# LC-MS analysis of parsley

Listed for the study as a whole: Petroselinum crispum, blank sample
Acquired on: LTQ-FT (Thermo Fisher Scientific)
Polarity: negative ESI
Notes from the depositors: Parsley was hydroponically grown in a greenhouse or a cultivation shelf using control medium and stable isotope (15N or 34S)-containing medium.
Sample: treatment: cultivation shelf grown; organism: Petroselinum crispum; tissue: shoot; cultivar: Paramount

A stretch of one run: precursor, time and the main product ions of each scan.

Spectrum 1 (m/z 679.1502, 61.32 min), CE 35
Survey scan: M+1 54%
[253.3129]=2 [370.7590]=1
[438.5309]=1 [447.3985]=1
[513.4654]=1 [522.4835]=2
[582.6842]=4 [586.7132]=3
[587.9726]=1 [599.7337]=1
[603.1507]=2 [616.2332]=1
[632.3248]=4 [633.7125]=1
[635.3210]=100 [646.1922]=1
[660.4094]=7 [661.5435]=6

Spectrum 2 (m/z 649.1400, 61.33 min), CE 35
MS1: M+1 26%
[218.2599]=1 [299.2723]=1
[347.4236]=1 [370.0421]=1
[384.2329]=1 [387.0177]=2
[447.1871]=1 [460.1171]=2
[469.1982]=1 [471.5751]=1
[472.3146]=1 [485.5769]=2
[501.3096]=1 [502.1873]=3
[516.3777]=1 [525.4118]=3
[553.4576]=2 [563.1535]=4
[565.2433]=1 [572.4141]=2
[586.4125]=6 [587.5552]=6
[589.1769]=1 [602.7951]=3
[605.2661]=100 [613.4117]=1
[617.3773]=6 [630.6081]=5
[631.6717]=4

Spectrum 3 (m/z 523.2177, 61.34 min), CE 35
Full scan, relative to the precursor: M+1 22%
[178.1107]=13 [179.8892]=8
[184.9307]=32 [193.0718]=21
[199.1445]=22 [231.1203]=100
[247.1120]=13 [259.9717]=14
[283.2285]=58 [307.2362]=22
[334.8798]=57 [344.8651]=57
[409.2518]=15 [415.2928]=11
[427.1366]=16 [433.2706]=20
[443.0403]=7 [448.8148]=40
[451.0369]=6 [460.0315]=22
[461.0861]=13 [465.2072]=38
[477.3553]=49 [487.1748]=7
[489.4174]=9 [491.2868]=37
[500.3111]=42 [503.3917]=21
[504.2127]=86 [505.4144]=66

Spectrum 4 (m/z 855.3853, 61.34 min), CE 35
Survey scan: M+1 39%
[272.0769]=7 [306.2430]=15
[427.4570]=6 [471.2137]=4
[514.9722]=7 [555.1630]=8
[563.2656]=11 [569.1271]=8
[587.4125]=21 [589.3495]=13
[605.2414]=14 [653.0505]=5
[661.3015]=6 [714.3118]=7
[715.5771]=6 [739.1562]=9
[742.9714]=5 [746.4980]=11
[755.4589]=8 [758.9836]=6
[760.5698]=4 [769.4417]=23
[773.0112]=5 [775.5077]=5
[793.1749]=25 [793.8544]=9
[794.7454]=12 [808.6221]=12
[810.6094]=14 [813.1150]=100
[814.0786]=7 [825.8278]=11
[834.7779]=16 [835.7156]=9
[838.7070]=10 [839.4708]=24

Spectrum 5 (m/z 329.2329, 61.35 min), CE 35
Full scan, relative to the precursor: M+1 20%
[125.0524]=1 [127.0317]=2
[139.1573]=4 [140.1206]=1
[153.0344]=2 [155.1032]=1
[157.1399]=4 [171.0788]=100
[172.1853]=22 [183.1583]=4
[184.9932]=5 [193.1980]=2
[197.1033]=5 [198.0385]=1
[201.2160]=10 [202.1125]=2
[209.0405]=4 [211.1273]=42
[212.1666]=13 [213.1519]=5
[227.1707]=2 [229.1676]=74
[230.2183]=21 [249.2443]=2
[291.2779]=6 [292.2658]=4
[293.2751]=46 [294.2368]=21
[309.2827]=15 [311.2015]=75
[312.2344]=33

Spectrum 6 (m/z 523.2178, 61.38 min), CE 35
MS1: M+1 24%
[155.0885]=6 [266.9634]=10
[272.7621]=6 [277.1196]=24
[307.1339]=8 [334.9122]=24
[353.0635]=11 [377.1181]=15
[379.4529]=8 [385.4453]=9
[393.9700]=4 [401.1905]=16
[409.3057]=9 [421.4311]=10
[435.5013]=39 [436.3522]=10
[449.3497]=12 [450.1356]=11
[456.3745]=100 [473.4409]=9
[476.7651]=25 [477.3997]=5
[478.9997]=43 [479.6533]=10
[481.1381]=7 [484.1797]=9
[485.1708]=23 [487.1345]=23
[491.3409]=29 [493.2325]=17
[495.2688]=27 [505.5692]=17

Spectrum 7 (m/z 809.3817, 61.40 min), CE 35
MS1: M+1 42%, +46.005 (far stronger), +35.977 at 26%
[253.1896]=3 [323.2505]=1
[397.2086]=16 [415.3358]=13
[457.3519]=1 [484.9043]=3
[511.7016]=1 [559.3431]=100
[577.3514]=43 [633.5348]=3
[647.3869]=2 [727.5947]=1
[765.3911]=5 [770.2360]=1
[777.4280]=2 [786.1353]=2
[790.4453]=1 [791.2863]=2
[795.9305]=2

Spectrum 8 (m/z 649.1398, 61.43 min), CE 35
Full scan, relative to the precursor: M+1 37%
[254.1242]=2 [284.0714]=4
[298.8747]=11 [300.2795]=1
[365.2050]=3 [388.3660]=5
[399.4074]=2 [407.1277]=5
[427.3730]=2 [441.4461]=2
[442.3975]=4 [447.3480]=5
[455.2192]=3 [476.3371]=4
[504.3377]=6 [512.6112]=2
[514.9690]=4 [562.1142]=1
[570.4023]=4 [576.8455]=3
[587.5978]=4 [588.4389]=2
[590.9901]=4 [604.1601]=10
[605.6918]=18 [606.4127]=100
[608.3305]=8 [613.3633]=5
[614.0447]=6 [617.2106]=3
[618.3798]=6 [628.5937]=4
[630.2515]=6 [631.1710]=14
[631.8667]=6 [632.5715]=11

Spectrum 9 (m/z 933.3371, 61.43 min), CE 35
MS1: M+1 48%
[415.3151]=2 [451.0573]=1
[477.4447]=1 [493.5241]=2
[521.3223]=1 [591.3389]=1
[605.5698]=2 [611.6757]=2
[676.9368]=2 [710.2432]=1
[712.4041]=1 [739.3788]=1
[782.9781]=4 [789.1496]=2
[799.5364]=3 [810.0640]=3
[837.2685]=3 [843.3682]=2
[873.9769]=2 [879.1373]=2
[887.6348]=2 [889.3000]=100
[897.5624]=6 [906.8555]=3
[915.3989]=3

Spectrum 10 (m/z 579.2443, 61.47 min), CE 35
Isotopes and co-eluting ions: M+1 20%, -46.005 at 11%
[201.1799]=3 [217.8452]=8
[218.9720]=5 [252.9918]=5
[255.2389]=2 [285.2722]=6
[286.0309]=3 [311.2250]=6
[352.2330]=8 [379.1103]=2
[385.3167]=3 [392.3969]=3
[417.2709]=2 [437.3947]=2
[449.5307]=6 [461.2335]=7
[477.4756]=19 [483.6880]=4
[490.0272]=2 [493.1205]=12
[503.5437]=5 [507.3824]=5
[517.4489]=10 [518.5999]=13
[519.6275]=7 [528.8329]=11
[533.2634]=100 [534.9821]=20
[537.3993]=3 [543.3023]=6
[550.4963]=2 [561.1783]=30
[561.7892]=4

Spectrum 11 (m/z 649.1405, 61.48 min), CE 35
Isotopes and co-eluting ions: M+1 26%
[278.1721]=3 [299.2411]=5
[302.2316]=5 [307.8030]=3
[325.6700]=4 [345.3954]=2
[401.9321]=5 [425.1380]=4
[428.0265]=3 [461.5009]=4
[473.4564]=2 [474.4511]=3
[487.2328]=7 [499.5536]=3
[503.5857]=3 [527.0784]=3
[531.5463]=4 [558.0534]=4
[560.5181]=5 [563.9512]=2
[569.4792]=2 [574.3132]=3
[588.5168]=3 [595.3857]=5
[603.5063]=12 [605.5897]=21
[606.4656]=100 [607.3611]=8
[612.2379]=3 [613.7433]=2
[620.5300]=3 [627.9108]=6
[631.3752]=15 [632.2356]=14
[640.3153]=6 [641.0403]=10

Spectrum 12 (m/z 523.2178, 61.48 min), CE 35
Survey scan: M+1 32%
[193.9392]=2 [195.9994]=27
[221.1851]=3 [232.1470]=5
[347.3663]=4 [428.5212]=8
[436.2936]=9 [446.1044]=11
[448.0933]=15 [455.9866]=4
[461.9540]=16 [464.3296]=4
[478.4998]=2 [480.4408]=9
[481.0973]=5 [486.0372]=12
[492.4448]=3 [505.5035]=18
[506.4085]=100

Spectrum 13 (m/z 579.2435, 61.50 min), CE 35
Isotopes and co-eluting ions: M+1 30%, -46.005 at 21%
[199.1909]=4 [238.8186]=1
[241.1068]=1 [271.0513]=1
[285.1717]=12 [299.1769]=2
[309.2767]=3 [311.1024]=3
[353.1287]=4 [355.2536]=6
[367.1395]=9 [383.6736]=3
[385.1746]=3 [387.1915]=2
[390.9342]=4 [405.0394]=5
[415.0763]=3 [436.9036]=2
[459.3422]=1 [491.2380]=4
[493.1867]=4 [499.3615]=2
[503.5314]=6 [517.1253]=3
[518.7422]=13 [519.4813]=5
[531.3218]=2 [533.3127]=100
[535.0932]=11 [536.5478]=3
[549.2178]=5 [561.4356]=16

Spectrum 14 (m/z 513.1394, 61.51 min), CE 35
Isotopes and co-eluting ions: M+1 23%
[163.0921]=61 [203.1210]=1
[205.1486]=1 [217.2025]=2
[293.3266]=2 [325.3491]=4
[331.0875]=2 [349.1083]=100
[351.4072]=2 [360.9706]=1
[367.2816]=5 [381.3770]=3
[413.0605]=5 [425.2112]=10
[433.1251]=1 [452.7848]=3
[459.4853]=3 [467.3387]=12
[469.2831]=51 [471.2586]=3
[474.9903]=11 [477.2298]=2
[491.3550]=4 [493.1708]=2
[495.1877]=2

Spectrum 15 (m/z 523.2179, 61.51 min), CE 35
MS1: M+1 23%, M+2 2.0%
[196.1125]=100 [213.8494]=14
[283.9038]=4 [305.3790]=9
[321.0727]=6 [343.4033]=9
[368.3509]=5 [371.9792]=6
[378.3976]=12 [391.1559]=4
[420.3981]=3 [421.9606]=3
[428.3909]=7 [446.3046]=9
[448.4302]=7 [462.4623]=4
[473.9911]=13 [478.0489]=18
[479.3562]=11 [480.2936]=41
[486.3782]=12 [488.0980]=11
[492.0552]=15 [505.8241]=35
[506.4492]=47

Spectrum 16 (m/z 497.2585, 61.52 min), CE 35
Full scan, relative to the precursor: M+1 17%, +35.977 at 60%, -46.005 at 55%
[200.1711]=2 [287.1917]=1
[352.3471]=2 [417.3943]=2
[423.4615]=1 [426.2191]=1
[435.3110]=1 [437.2562]=3
[451.3576]=100 [453.2352]=7
[454.4748]=1 [459.3689]=1
[462.3271]=1 [469.1844]=2
[477.1609]=1 [479.3905]=4
[482.0507]=2 [483.0810]=2
[487.7678]=2

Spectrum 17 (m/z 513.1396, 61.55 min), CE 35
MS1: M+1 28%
[163.0642]=36 [186.8217]=2
[215.0931]=2 [217.1554]=1
[218.9600]=2 [253.1382]=1
[264.8901]=2 [299.2651]=2
[301.1484]=1 [311.7056]=4
[325.0963]=8 [329.2709]=2
[349.2379]=100 [358.9578]=2
[367.2333]=3 [371.3166]=2
[379.3619]=1 [381.3992]=1
[399.9017]=3 [407.3124]=2
[409.2830]=2 [414.7073]=1
[429.2361]=5 [433.1254]=3
[441.3013]=2 [466.8815]=9
[469.1831]=44 [471.2672]=5
[477.3937]=2 [485.2738]=7
[494.3876]=3 [495.2192]=8

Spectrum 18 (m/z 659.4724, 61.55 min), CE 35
[290.1775]=1 [333.0797]=2
[355.1241]=5 [436.0624]=1
[452.2370]=1 [460.1838]=1
[504.3897]=2 [513.5585]=1
[515.4048]=2 [518.4046]=2
[522.4514]=2 [523.5931]=1
[524.4072]=3 [536.2999]=30
[548.5839]=3 [563.2043]=3
[565.6304]=3 [569.2274]=2
[571.4428]=2 [583.4457]=7
[585.3860]=2 [597.2629]=8
[598.2102]=1 [613.1280]=2
[615.3505]=100 [623.1938]=1
[624.0273]=4 [627.1450]=17
[641.2300]=10

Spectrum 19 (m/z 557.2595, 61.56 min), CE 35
[349.2194]=3 [471.2625]=4
[497.4147]=1 [513.2462]=100
[539.3377]=2

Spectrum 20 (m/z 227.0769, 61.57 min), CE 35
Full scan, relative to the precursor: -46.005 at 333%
[165.2156]=1 [181.1108]=100
[183.2217]=12 [190.9843]=1
[207.2522]=4 [209.1233]=15

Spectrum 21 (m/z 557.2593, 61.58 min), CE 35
[349.2106]=3 [469.3739]=1
[471.1774]=3 [513.1401]=100
[539.2036]=2

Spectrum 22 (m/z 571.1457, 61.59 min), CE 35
[203.2192]=1 [232.9353]=1
[239.2769]=1 [275.1805]=4
[282.1485]=2 [321.9077]=1
[323.0636]=1 [355.2735]=4
[380.3294]=3 [383.0356]=2
[425.1458]=48 [427.3030]=100
[448.4170]=1 [467.0877]=3
[469.2750]=48 [471.1879]=3
[475.3177]=5 [483.4369]=3
[487.0411]=3 [491.4526]=3
[497.6920]=4 [498.4613]=1
[508.2395]=3 [509.3781]=16
[524.1778]=3 [525.3856]=12
[526.4888]=7 [527.4211]=3
[528.3995]=12 [533.2824]=2
[534.4109]=2 [535.3443]=1
[539.1313]=9 [540.9346]=2
[551.8150]=1 [553.2076]=11

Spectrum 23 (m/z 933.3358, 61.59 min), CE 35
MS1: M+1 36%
[471.1673]=2 [499.2386]=5
[563.3334]=8 [567.1653]=4
[597.4211]=2 [637.5272]=1
[713.3485]=1 [757.2830]=3
[799.2357]=8 [807.7326]=2
[817.5958]=1 [829.4355]=5
[835.7447]=1 [846.9005]=1
[871.9449]=3 [886.4050]=3
[889.2824]=100 [901.6707]=3
[902.5650]=2

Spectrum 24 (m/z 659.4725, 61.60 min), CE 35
[291.2504]=1 [328.9703]=1
[355.4145]=2 [492.0903]=4
[504.2473]=4 [522.8713]=1
[524.5178]=2 [536.2252]=30
[539.4444]=1 [541.4117]=2
[553.5259]=1 [555.2556]=2
[565.3115]=2 [569.3138]=6
[571.9618]=4 [583.3713]=12
[596.2095]=5 [597.4427]=3
[603.2403]=2 [609.1771]=2
[609.7930]=1 [613.1339]=5
[615.3915]=100 [627.1667]=36
[629.3749]=1 [640.6334]=1
[641.3759]=17 [642.4666]=5

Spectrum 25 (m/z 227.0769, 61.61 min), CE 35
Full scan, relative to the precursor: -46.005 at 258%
[139.1676]=1 [165.0505]=1
[180.9767]=100 [183.1432]=6
[207.1306]=4 [209.1083]=10

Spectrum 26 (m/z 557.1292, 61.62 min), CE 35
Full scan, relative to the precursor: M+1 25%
[349.1970]=2 [469.1912]=2
[471.2106]=4 [497.4420]=3
[513.1725]=100 [539.3098]=4

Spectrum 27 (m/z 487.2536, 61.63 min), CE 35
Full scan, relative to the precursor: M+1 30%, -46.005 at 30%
[154.8829]=65 [195.1804]=27
[261.2811]=62 [272.1230]=22
[278.8104]=19 [280.1479]=31
[296.9071]=10 [320.9223]=15
[329.7859]=17 [343.3705]=16
[351.3447]=11 [353.3023]=29
[358.9929]=11 [369.1512]=15
[371.2651]=26 [372.2742]=36
[391.1756]=28 [398.4322]=26
[403.4843]=49 [415.4085]=100
[424.3727]=36 [425.5225]=34
[426.4699]=46 [427.4373]=57
[429.4397]=11 [440.7439]=78
[441.4655]=35 [442.0786]=10
[449.4665]=94 [451.3149]=64
[452.2304]=49 [459.4867]=53
[466.9653]=17 [468.3617]=20
[469.3859]=91 [470.4594]=12

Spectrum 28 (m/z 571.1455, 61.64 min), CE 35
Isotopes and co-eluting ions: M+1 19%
[184.9781]=2 [225.2168]=5
[230.1065]=2 [353.3126]=4
[355.2399]=1 [368.8891]=2
[385.2786]=2 [389.2218]=1
[397.2282]=3 [401.0219]=1
[407.0579]=2 [413.3206]=1
[423.4188]=3 [425.1810]=47
[427.2583]=100 [439.4446]=5
[451.2473]=5 [466.1710]=2
[469.2747]=17 [471.1508]=6
[475.1580]=2 [495.2448]=5
[509.3275]=20 [525.2239]=4
[526.7387]=7 [527.4680]=20
[533.4207]=7 [534.2647]=9
[535.3802]=5 [538.4290]=1
[551.3730]=3 [553.4078]=8

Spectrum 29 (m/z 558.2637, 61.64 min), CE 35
[175.0692]=2 [348.8297]=1
[350.1461]=1 [408.3141]=2
[470.5027]=1 [513.3296]=10
[514.2070]=100 [527.5428]=1
[539.3276]=2 [540.2314]=6

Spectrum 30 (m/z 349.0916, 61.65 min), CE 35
[119.0116]=6 [144.9614]=18
[163.1357]=8 [187.1021]=5
[196.1369]=1 [201.0002]=100
[229.0529]=2 [243.0064]=1
[246.9358]=3 [253.2006]=1
[254.3184]=1 [289.2047]=1
[292.0300]=1 [303.0589]=2
[303.8183]=2 [305.0068]=4
[310.9117]=1 [313.9230]=1
[320.2837]=3 [330.3132]=3
[331.2383]=11 [334.0265]=2
